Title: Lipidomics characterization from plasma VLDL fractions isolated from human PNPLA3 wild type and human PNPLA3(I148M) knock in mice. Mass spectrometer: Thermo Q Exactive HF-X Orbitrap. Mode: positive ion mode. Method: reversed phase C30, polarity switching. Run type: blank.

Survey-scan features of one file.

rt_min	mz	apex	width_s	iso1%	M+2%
14.88	343.2241	1.5e5	16	-	-
14.89	561.5176	1.7e5	8	-	-
14.89	309.1305	1.6e5	9	-	-
14.90	1004.8449	1.8e5	25	-	-
14.90	295.2126	1.3e5	6	-	-
14.92	1041.9291	2.0e5	8	-	-
14.92	706.5934	1.8e5	4	-	-
14.92	547.5561	1.7e5	11	-	-
14.92	269.1606	1.7e5	20	-	-
14.92	225.1960	1.7e5	8	-	-
14.92	339.1774	1.7e5	15	-	-
14.92	645.4983	1.6e5	21	-	-
14.92	632.5790	1.5e5	9	-	-
14.92	408.3322	1.5e5	8	-	-
14.93	227.1866	2.3e5	20	-	-
14.93	319.2842	1.9e5	23	-	-
14.93	257.1604	1.6e5	9	-	-
14.93	834.6158	1.6e5	7	-	-
14.93	747.5659	1.5e5	12	-	-
14.93	307.0312	1.5e5	12	-	-
14.95	744.5542	4.2e5	13	-	-
14.95	423.3452	2.0e5	27	-	-
14.95	743.6776	1.8e5	20	-	-
14.95	708.5115	1.5e5	8	-	-
14.96	240.1806	1.9e5	33	-	-
14.98	409.1984	1.4e5	10	-	-
14.99	333.1880	2.1e5	48	-	-
14.99	623.5545	2.0e5	14	-	-
14.99	526.5015	1.9e5	10	-	-
14.99	461.4465	1.7e5	9	-	-
14.99	231.1203	1.7e5	7	-	-
14.99	230.1751	1.6e5	8	-	-
14.99	302.2335	1.5e5	20	-	-
15.01	252.1808	2.3e5	40	-	-
15.01	557.4461	2.1e5	42	-	-
15.01	585.4771	2.0e5	48	-	-
15.01	239.0800	1.7e5	11	-	-
15.01	747.6802	1.7e5	12	-	-
15.01	277.0692	1.6e5	4	-	-
15.01	982.8638	1.6e5	14	-	-
15.02	760.5787	1.9e5	26	-	-
15.02	244.1404	1.6e5	11	-	-
15.04	323.1454	1.8e5	14	-	-
15.04	751.6327	1.7e5	15	-	-
15.04	740.7002	1.7e5	17	-	-
15.04	289.1621	1.7e5	30	-	-
15.05	532.5293	2.7e5	62	-	-
15.05	252.1446	1.8e5	18	-	-
15.05	311.1825	1.7e5	4	-	-
15.05	420.3317	1.7e5	46	-	-
15.05	814.7137	1.6e5	7	-	-
15.05	390.2976	1.4e5	5	-	-
15.05	309.2034	1.3e5	7	-	-
15.07	229.1658	2.3e5	36	-	-
15.07	673.5291	1.8e5	7	-	-
15.07	345.0471	1.6e5	3	-	-
15.07	266.1965	1.5e5	3	-	-
15.08	268.1759	2.6e5	53	-	-
15.08	309.2278	1.9e5	9	-	-
15.08	240.1451	1.8e5	24	-	-
15.08	669.6206	1.7e5	11	-	-
15.08	205.0747	1.7e5	13	-	-
15.09	587.5879	1.6e5	20	-	-
15.09	562.4993	1.6e5	6	-	-
15.11	207.0853	1.8e5	10	-	-
15.11	257.1605	1.7e5	44	-	-
15.11	452.3582	1.5e5	8	-	-
15.12	696.6502	1.7e5	8	-	-
15.12	297.1669	1.6e5	5	-	-
15.14	832.2408	1.5e5	11	-	-
15.15	227.1003	1.9e5	24	-	-
15.15	307.2487	1.6e5	14	-	-
15.15	747.5659	1.6e5	10	-	-
15.15	476.3070	1.4e5	11	-	-
15.15	724.5204	1.3e5	6	-	-
15.17	475.4623	3.5e5	340	-	-
15.17	257.1722	1.8e5	33	-	-
15.17	618.6378	1.5e5	14	-	-
15.17	295.2126	1.5e5	8	-	-
15.17	315.1224	1.4e5	5	-	-
15.18	667.6629	2.5e5	34	-	-
15.18	265.2021	2.1e5	24	-	-
15.18	385.2923	2.0e5	11	-	-
15.18	331.0313	1.7e5	9	-	-
15.18	512.3009	1.5e5	19	-	-
15.18	248.1351	1.4e5	8	-	-
15.18	294.9386	1.3e5	7	-	-
15.20	248.1240	2.2e5	36	-	-
15.20	269.1970	2.2e5	215	-	-
15.20	226.0991	1.9e5	31	-	-
15.20	241.2021	1.6e5	4	-	-
15.20	281.1722	1.5e5	14	-	-
15.21	269.1720	3.1e5	212	-	-
15.21	707.4917	2.1e5	63	-	-
15.21	203.1389	2.0e5	38	-	-
15.21	343.1536	1.6e5	19	-	-
15.21	408.3320	1.5e5	10	-	-
15.21	343.2242	1.5e5	14	-	-
15.23	309.1303	1.6e5	13	-	-
15.24	202.1380	2.0e5	86	-	-
15.26	366.1392	2.2e5	144	-	-
15.26	660.6090	2.0e5	18	-	-
15.26	313.9962	1.6e5	10	-	-
15.26	210.1794	1.5e5	7	-	-
15.27	295.1877	2.0e5	19	-	-
15.27	268.1396	1.5e5	11	-	-
15.27	574.5404	1.4e5	7	-	-
15.28	204.1173	2.1e5	23	-	-
15.28	266.1473	1.8e5	14	-	-
15.28	231.1202	1.6e5	5	-	-
15.28	546.2850	1.6e5	8	-	-
15.30	328.2538	4.4e5	331	-	-
15.30	205.0748	1.9e5	16	-	-
15.30	267.1568	1.6e5	13	-	-
15.30	645.4985	1.5e5	4	-	-
15.30	230.1750	1.5e5	16	-	-
15.31	219.1450	2.2e5	39	-	-
15.31	260.1352	2.0e5	32	-	-
15.31	384.3471	1.5e5	17	-	-
15.31	256.1540	1.4e5	20	-	-
15.31	647.5588	1.3e5	7	-	-
15.33	246.2426	1.7e5	28	-	-
15.34	337.2344	1.8e5	35	-	-
15.34	307.0315	1.6e5	8	-	-
15.34	345.0472	1.6e5	15	-	-
15.34	297.1670	1.4e5	12	-	-
15.36	453.3980	1.9e5	8	-	-
15.36	241.2022	1.7e5	6	-	-
15.36	241.1294	1.6e5	21	-	-
15.37	343.0448	2.6e5	55	-	-
15.37	495.4786	2.1e5	83	-	-
15.37	279.1813	1.9e5	26	-	-
15.37	218.1080	1.6e5	11	-	-
15.37	638.6271	1.5e5	13	-	-
15.37	327.2017	1.4e5	4	-	-
15.39	210.1794	1.8e5	7	-	-
15.39	244.1403	1.8e5	35	-	-
15.39	313.1981	1.7e5	8	-	-
15.39	578.5157	1.6e5	9	-	-
15.39	661.6079	1.5e5	8	-	-
15.39	231.1349	1.4e5	16	-	-
15.40	455.3773	1.8e5	31	-	-
15.40	323.1824	1.4e5	9	-	-
15.42	740.7004	2.4e5	32	-	-
15.42	227.1003	1.9e5	16	-	-
15.42	519.4889	1.7e5	7	-	-
15.42	432.2805	1.7e5	22	-	-
15.42	343.1538	1.6e5	16	-	-
15.42	629.5032	1.6e5	12	-	-
15.42	291.2536	1.6e5	4	-	-
15.42	407.3343	1.5e5	4	-	-
15.43	1012.9107	2.5e5	4	-	-
15.43	290.2336	1.9e5	59	-	-
15.43	293.1725	1.6e5	17	-	-
15.43	309.2031	1.6e5	9	-	-
15.45	350.2981	2.7e5	78	-	-
15.45	207.0853	2.0e5	25	-	-
15.45	309.2277	1.9e5	21	-	-
15.45	294.2276	1.7e5	36	-	-
15.45	425.3663	1.7e5	26	-	-
15.45	210.1601	1.6e5	9	-	-
15.45	327.1774	1.6e5	9	-	-
15.45	307.2487	1.5e5	28	-	-
15.45	1034.8921	1.5e5	4	-	-
15.45	256.1541	1.4e5	4	-	-
15.45	233.1535	1.4e5	18	-	-
15.45	204.1237	1.4e5	6	-	-
15.46	542.4264	2.1e5	31	-	-
15.46	329.0290	2.1e5	17	-	-
15.46	480.4598	2.1e5	11	-	-
15.46	567.4923	1.4e5	15	-	-
15.47	547.5563	1.8e5	23	-	-
15.47	518.5130	1.6e5	14	-	-
15.47	760.5787	1.6e5	7	-	-
15.49	287.1464	2.2e5	39	-	-
15.49	248.1352	1.7e5	23	-	-
15.50	601.4719	2.1e5	52	-	-
15.50	762.2192	1.4e5	6	-	-
15.53	243.0192	2.1e5	18	-	-
15.53	239.0800	1.9e5	23	-	-
15.53	297.1670	1.6e5	10	-	-
15.53	230.1751	1.5e5	5	-	-
15.53	785.6883	1.4e5	6	-	-
15.55	281.1723	1.8e5	17	-	-
15.55	265.1656	1.5e5	6	-	-
15.56	267.1566	1.9e5	13	-	-
15.56	664.6439	1.3e5	5	-	-
15.58	452.3579	1.7e5	18	-	-
15.58	420.3316	1.7e5	8	-	-
15.58	294.9387	1.6e5	13	-	-
15.59	279.1578	1.8e5	16	-	-
15.59	268.1020	1.8e5	16	-	-
15.59	295.2127	1.4e5	4	-	-
15.61	339.3731	1.7e5	5	-	-
15.61	221.1757	1.5e5	9	-	-
15.61	256.1905	1.4e5	10	-	-
15.62	227.1864	1.9e5	31	-	-
15.62	307.0312	1.5e5	4	-	-
15.64	521.4541	2.9e5	15	-	-
15.64	309.1303	1.9e5	25	-	-
